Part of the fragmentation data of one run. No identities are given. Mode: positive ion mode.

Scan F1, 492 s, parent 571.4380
215.144/999
133.088/403

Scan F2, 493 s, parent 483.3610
483.365/999
146.111/79
440.307/64
203.173/57
428.230/49

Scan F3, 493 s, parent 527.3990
157.106/999
391.211/434

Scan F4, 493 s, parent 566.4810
283.259/999
311.296/274
175.145/142
284.262/108
277.200/64
216.155/40
313.302/38
506.493/37
312.288/30
195.106/29
444.809/29
284.280/25
91.049/21

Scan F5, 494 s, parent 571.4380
158.102/999
218.196/999
82.073/810
259.204/810
515.297/729
385.296/702
383.312/675
113.099/594
518.399/594
560.220/594
385.342/593
493.271/567
273.255/540
441.246/540
310.252/459
503.392/459
481.412/432
131.088/428

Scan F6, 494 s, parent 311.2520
145.101/999
217.194/874
229.198/826
161.132/666
72.089/541
177.165/535

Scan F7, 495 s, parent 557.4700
539.442/999
201.121/689
279.238/517
81.071/503
249.174/434
211.164/427
147.113/400
460.355/338
327.265/331
399.332/289
261.211/269
153.087/255
331.258/255
540.460/255
93.065/253
145.099/248
473.366/248
263.239/241

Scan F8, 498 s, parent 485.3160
429.256/999
430.260/260
373.192/196
485.316/187
431.258/47
317.121/34
374.181/22

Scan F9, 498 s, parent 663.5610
631.493/999
261.227/709
543.236/709
632.493/688
603.528/653
227.129/646
353.266/628
99.082/534
367.289/530
645.459/457
184.065/443
163.145/420
291.184/414
613.469/386
278.225/372
189.125/344
181.149/337
149.095/309

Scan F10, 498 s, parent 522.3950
283.262/999
485.314/325
429.257/317
284.268/106
305.253/51
373.186/47
213.171/40
485.430/40
200.158/35
395.335/32
197.065/31
311.303/30
173.128/28
285.261/25
251.195/23
297.241/23
493.307/21
440.166/21

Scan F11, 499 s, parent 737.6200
489.438/999
311.088/969
385.185/969
156.141/848
619.397/818
536.514/787
105.073/757
409.304/757
164.146/727
187.109/727
311.294/727
149.129/697
707.452/697
259.162/666
207.073/636
273.056/606
686.551/606
93.070/575

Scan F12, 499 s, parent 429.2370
373.195/999
309.235/636
373.176/502
412.353/496
374.190/396
239.194/367
186.142/309
262.174/292
199.154/274
318.134/257
373.297/251
410.352/192
177.088/163
373.364/163
159.106/157
305.261/152
369.222/152
345.248/149

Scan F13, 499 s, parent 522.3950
429.237/999
283.260/691
485.324/653
185.078/611
429.265/535
69.071/365
209.114/346
373.202/270
227.118/246
323.265/189
225.169/180
458.236/175
522.402/174
311.293/161
117.090/128
342.034/128
338.281/123
89.057/114

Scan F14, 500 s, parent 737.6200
351.253/999
311.302/932
325.206/856
467.258/836
636.539/836
290.129/798
440.260/798
530.400/703
441.225/665
407.286/627
351.231/612
702.482/551
430.243/532
353.164/513
368.352/513
369.345/513
409.290/475
495.232/456

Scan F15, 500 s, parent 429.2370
394.356/999
148.111/957
133.084/936
171.111/916
429.238/680
393.343/665
277.252/645
285.278/645
119.087/603
260.154/603
311.298/603
245.226/560
169.026/458
203.176/458
341.281/416
263.165/395
235.141/374
347.335/354

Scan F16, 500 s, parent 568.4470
476.366/999
119.085/625
239.178/610
172.124/476
197.131/432
156.093/397
195.114/397
159.120/392
209.128/369
145.101/350
175.146/341
301.196/325
171.121/320
255.201/313
157.105/298
169.100/297
135.118/292
147.120/288

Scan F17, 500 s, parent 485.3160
429.255/999
373.188/346
430.261/178
374.201/152
375.228/77
429.420/74
430.230/64
411.225/58
234.149/46
207.120/38
429.351/37
305.221/35
384.185/32
428.293/32
237.155/30
283.165/30
175.105/27
317.116/27

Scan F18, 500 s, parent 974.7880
261.219/999
243.210/648
353.268/391
262.225/315
335.256/164
615.443/140
261.194/138
615.488/138
173.131/118
354.269/109
263.229/105
337.276/105
163.148/89
187.150/89
336.261/84
109.103/82
161.128/80
151.110/77

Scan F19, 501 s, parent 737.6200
465.483/999
341.021/833
407.275/750
675.523/666
655.501/625
394.232/604
604.547/541
353.271/458
616.477/458
241.135/437
681.377/416
325.066/396
735.528/375
351.247/354
628.530/354
577.262/333
135.119/312
199.148/312

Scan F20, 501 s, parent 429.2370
241.181/999
374.208/711
148.116/702
378.315/333
283.202/315
129.069/297
149.114/279
159.120/261
221.144/243
287.229/243
89.057/225
113.001/225
131.087/225
248.255/225
299.240/198
203.174/189
261.262/189
315.241/180

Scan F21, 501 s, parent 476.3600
283.264/999
363.197/528
362.195/310
307.135/232
419.262/159
105.072/149
362.180/116
121.108/113
435.347/113
249.164/111
363.216/110
284.261/99
123.083/89
194.153/89
123.115/85
185.135/83
254.297/79
415.378/77

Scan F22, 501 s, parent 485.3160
429.253/999
208.127/206
317.136/175
485.311/174
371.324/150
450.428/103
333.223/77
445.315/77
350.215/73
353.278/69
151.056/56
364.282/56
431.250/56
467.375/55

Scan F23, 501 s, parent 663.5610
632.492/999
534.455/614
277.215/568
353.269/555
165.129/516
131.090/496
184.066/490
645.523/405
297.227/398
631.513/392
155.056/333
279.237/305
261.231/286
634.464/281
353.230/268
311.292/235
135.119/228
367.272/228

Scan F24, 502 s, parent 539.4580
521.440/999
431.246/358
497.304/345
187.145/170
293.225/161
95.087/153
383.323/143
339.233/126
89.059/123
485.325/118
177.103/109
271.158/97
103.032/94
55.053/88
267.213/86
310.256/83
497.361/81
523.430/79

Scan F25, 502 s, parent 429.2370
148.113/999
411.358/884
412.365/723
149.121/448
414.083/430
189.125/413
277.198/413
411.374/400
107.080/336
105.076/284
185.138/284
354.360/241
184.117/233
393.340/233
298.953/189
323.273/189
397.332/189
311.306/181

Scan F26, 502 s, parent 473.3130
361.193/999
417.253/286
362.193/232
305.131/175
418.256/80
473.319/79
363.200/27
249.074/23
306.133/23

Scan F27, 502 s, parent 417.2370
361.193/999
305.129/442
362.196/248
249.066/98
306.136/47
363.187/30
363.201/22

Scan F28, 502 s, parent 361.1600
249.068/999
305.129/858
306.131/122
250.068/117
174.051/64
302.204/34
305.272/24
307.128/24
319.214/24
344.292/22
209.105/21

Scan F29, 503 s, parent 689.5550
601.370/999
601.399/934
672.508/724
602.413/625
671.484/501
672.480/392
356.243/389
463.313/389
559.351/382
353.235/307
573.411/307
263.235/254
449.278/232
507.362/225
516.369/225
559.396/225
185.010/217
603.414/217

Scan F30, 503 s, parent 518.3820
503.430/999
473.321/887
417.248/668
361.190/617
362.193/423
354.292/296
281.226/279
313.279/279
474.315/254
260.249/245
277.206/245
237.066/237
312.297/237
133.085/232
269.083/228
201.127/220
440.155/220
478.325/211

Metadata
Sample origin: Lecanicillium psalliotae
Mass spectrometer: Xevo TQ MS
Strain: H35
Medium: oats
Study: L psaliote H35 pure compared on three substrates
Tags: Hyperparasite fungi
